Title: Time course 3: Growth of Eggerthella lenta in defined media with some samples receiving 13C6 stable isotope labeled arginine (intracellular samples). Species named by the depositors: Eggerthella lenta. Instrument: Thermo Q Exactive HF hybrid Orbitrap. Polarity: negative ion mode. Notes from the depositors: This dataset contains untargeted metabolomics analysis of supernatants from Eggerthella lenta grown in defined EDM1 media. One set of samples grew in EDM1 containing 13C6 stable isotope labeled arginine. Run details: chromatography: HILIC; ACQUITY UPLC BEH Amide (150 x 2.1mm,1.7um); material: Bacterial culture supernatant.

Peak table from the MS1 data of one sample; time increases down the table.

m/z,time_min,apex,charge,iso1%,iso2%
189.921,6.79,1.6e4,-,-,-
355.912,6.79,1.4e4,-,-,-
61.980,6.79,1.4e4,-,-,-
310.842,6.79,1.3e4,-,-,-
147.947,6.79,1.2e4,-,-,-
145.891,6.79,1.2e4,-,-,-
83.931,6.80,2.8e4,-,-,-
101.937,6.80,1.3e4,-,-,-
309.857,6.81,1.3e4,-,-,-
419.982,6.81,1.1e4,-,-,-
100.926,6.82,6.4e4,-,-,-
113.904,6.82,1.0e4,-,-,-
402.955,6.82,1.0e4,-,-,-
190.861,6.84,3.3e4,-,-,-
129.976,6.84,3.3e4,-,-,-
130.958,6.84,3.0e4,-,-,-
183.934,6.84,2.9e4,-,-,-
99.944,6.84,9.5e3,-,-,-
378.204,6.85,7.3e4,-,-,-
100.930,6.85,6.0e4,-,-,-
200.890,6.85,4.9e4,-,-,-
144.917,6.85,4.9e4,-,-,-
145.950,6.85,4.6e4,-,-,-
162.940,6.85,4.3e4,-,-,-
118.931,6.85,4.0e4,-,-,-
326.816,6.85,3.7e4,-,-,-
348.821,6.85,2.3e4,-,-,-
360.851,6.85,2.0e4,-,-,-
358.852,6.85,2.0e4,-,-,-
296.882,6.85,2.0e4,-,-,-
85.947,6.85,1.9e4,-,-,-
120.928,6.85,1.5e4,-,-,-
212.921,6.85,1.5e4,-,-,-
122.025,6.85,1.3e4,-,-,-
99.907,6.85,9.4e3,-,-,-
272.820,6.86,5.6e4,1,24,-
274.890,6.86,3.6e4,-,-,-
217.880,6.86,3.3e4,-,-,-
236.953,6.86,3.2e4,-,-,-
276.890,6.86,2.7e4,-,-,-
318.780,6.86,1.9e4,-,-,-
419.853,6.86,1.7e4,-,-,-
245.875,6.86,1.7e4,-,-,-
132.030,6.86,1.4e4,-,-,-
196.922,6.86,1.2e4,-,-,-
254.810,6.86,1.1e4,-,-,-
300.815,6.87,3.0e4,-,-,-
182.900,6.87,1.7e4,-,-,-
158.939,6.87,1.7e4,-,-,-
184.896,6.87,9.9e3,-,-,-
187.098,6.87,9.2e3,-,-,-
119.035,6.89,3.9e4,-,-,-
235.820,6.89,3.3e4,-,-,-
189.862,6.89,2.9e4,-,-,-
138.890,6.89,2.7e4,-,-,-
173.968,6.89,1.5e4,-,-,-
225.906,6.89,1.2e4,-,-,-
108.902,6.89,1.1e4,-,-,-
193.854,6.89,1.0e4,-,-,-
194.924,6.89,5.9e4,-,-,-
144.917,6.89,4.7e4,-,-,-
116.907,6.89,3.9e4,-,-,-
156.866,6.89,2.7e4,-,-,-
345.883,6.89,2.5e4,-,-,-
134.925,6.89,2.1e4,-,-,-
175.930,6.89,1.8e4,-,-,-
91.000,6.89,1.6e4,-,-,-
197.857,6.89,1.1e4,-,-,-
100.649,6.89,1.0e4,-,-,-
145.416,6.89,9.2e3,-,-,-
101.220,6.89,9.1e3,-,-,-
336.913,6.90,2.3e4,-,-,-
191.858,6.90,2.3e4,-,-,-
148.939,6.90,1.7e4,-,-,-
325.884,6.90,1.7e4,-,-,-
174.840,6.90,1.2e4,-,-,-
143.054,6.90,1.1e4,-,-,-
343.886,6.92,2.7e4,-,-,-
172.843,6.92,1.0e4,-,-,-
199.805,6.93,7.6e4,-,-,-
263.890,6.93,5.6e4,-,-,-
75.009,6.93,3.4e4,-,-,-
276.018,6.93,3.4e4,-,-,-
353.915,6.93,2.7e4,-,-,-
278.018,6.93,2.7e4,-,-,-
279.767,6.93,1.9e4,-,-,-
319.771,6.93,1.3e4,-,-,-
297.869,6.94,6.5e4,-,-,-
144.930,6.94,5.5e4,-,-,-
256.822,6.94,5.3e4,-,-,-
299.866,6.94,5.3e4,-,-,-
258.819,6.94,4.3e4,-,-,-
159.939,6.94,2.6e4,-,-,-
241.794,6.94,2.1e4,-,-,-
156.030,6.94,1.7e4,-,-,-
265.956,6.94,1.6e4,-,-,-
321.768,6.94,1.6e4,-,-,-
222.830,6.94,1.5e4,-,-,-
277.770,6.94,1.4e4,-,-,-
135.011,6.94,1.2e4,-,-,-
261.813,6.95,3.1e4,-,-,-
319.827,6.95,2.5e4,-,-,-
201.802,6.95,2.2e4,-,-,-
281.854,6.95,1.4e4,-,-,-
260.816,6.95,1.4e4,-,-,-
209.834,6.95,1.2e4,-,-,-
186.865,6.95,1.2e4,-,-,-
224.827,6.95,9.9e3,-,-,-
117.932,6.95,9.5e3,-,-,-
113.008,6.95,9.2e3,-,-,-
253.827,6.97,3.8e4,-,-,-
231.871,6.97,3.0e4,-,-,-
359.878,6.97,2.5e4,-,-,-
128.062,6.97,1.8e4,-,-,-
172.830,6.97,1.4e4,-,-,-
340.836,6.97,1.4e4,-,-,-
159.066,6.97,1.0e4,-,-,-
261.893,6.97,6.5e4,-,-,-
327.859,6.97,4.6e4,-,-,-
321.904,6.97,3.4e4,-,-,-
386.842,6.97,3.4e4,-,-,-
357.881,6.97,2.9e4,-,-,-
269.845,6.97,2.9e4,-,-,-
147.927,6.97,2.6e4,-,-,-
331.933,6.97,2.6e4,-,-,-
117.042,6.97,2.2e4,-,-,-
197.890,6.97,2.2e4,-,-,-
137.898,6.97,2.0e4,-,-,-
266.851,6.97,2.0e4,-,-,-
234.851,6.97,2.0e4,-,-,-
198.851,6.97,2.0e4,-,-,-
282.841,6.97,1.9e4,-,-,-
189.858,6.97,1.5e4,-,-,-
148.910,6.97,1.3e4,-,-,-
263.856,6.97,1.3e4,-,-,-
243.791,6.97,1.3e4,-,-,-
196.910,6.97,1.1e4,-,-,-
243.899,6.98,7.3e4,-,-,-
245.895,6.98,3.5e4,-,-,-
218.877,6.98,2.8e4,-,-,-
136.894,6.98,2.7e4,-,-,-
211.885,6.98,2.6e4,-,-,-
390.839,6.98,2.1e4,-,-,-
232.854,6.98,2.0e4,-,-,-
233.936,6.98,1.7e4,-,-,-
101.937,6.98,1.7e4,-,-,-
257.924,6.98,1.4e4,-,-,-
239.852,6.98,1.0e4,-,-,-
246.864,6.98,1.0e4,-,-,-
143.035,6.98,8.1e3,-,-,-
214.880,7.00,7.3e4,-,-,-
194.856,7.00,6.1e4,-,-,-
136.863,7.00,6.0e4,-,-,-
388.842,7.00,3.7e4,-,-,-
279.857,7.00,3.4e4,-,-,-
342.855,7.00,2.3e4,-,-,-
223.840,7.00,2.2e4,-,-,-
307.856,7.00,2.0e4,-,-,-
188.942,7.00,1.7e4,-,-,-
195.914,7.00,1.6e4,-,-,-
309.857,7.00,1.6e4,-,-,-
221.875,7.00,1.6e4,-,-,-
172.977,7.00,1.6e4,-,-,-
323.901,7.00,1.5e4,-,-,-
221.903,7.00,1.4e4,-,-,-
101.916,7.00,1.4e4,-,-,-
143.054,7.00,1.3e4,-,-,-
315.938,7.00,1.2e4,-,-,-
84.009,7.00,1.1e4,-,-,-
176.859,7.00,1.1e4,-,-,-
131.091,7.00,9.2e3,-,-,-
182.919,7.00,8.6e3,-,-,-
196.853,7.01,4.2e4,-,-,-
216.881,7.01,4.0e4,-,-,-
178.903,7.01,3.7e4,-,-,-
224.909,7.01,3.3e4,-,-,-
226.909,7.01,3.1e4,-,-,-
338.859,7.01,2.8e4,-,-,-
209.919,7.01,2.6e4,-,-,-
248.922,7.01,2.5e4,-,-,-
362.780,7.01,1.8e4,-,-,-
257.914,7.01,1.7e4,-,-,-
228.905,7.01,1.5e4,-,-,-
349.867,7.01,1.5e4,-,-,-
223.873,7.01,9.8e3,-,-,-
78.959,7.01,9.5e3,-,-,-
301.805,7.02,2.3e4,-,-,-
168.836,7.02,2.2e4,-,-,-
163.913,7.02,1.3e4,-,-,-
337.888,7.02,1.1e4,-,-,-
159.893,7.02,1.1e4,-,-,-
128.072,7.02,1.0e4,-,-,-
218.854,7.03,4.8e4,-,-,-
208.825,7.03,2.1e4,-,-,-
74.025,7.03,8.6e3,-,-,-
105.019,7.03,8.0e3,-,-,-
340.859,7.05,2.3e4,-,-,-
133.924,7.05,1.3e4,-,-,-
159.919,7.05,1.1e4,-,-,-
356.831,7.05,9.7e3,-,-,-
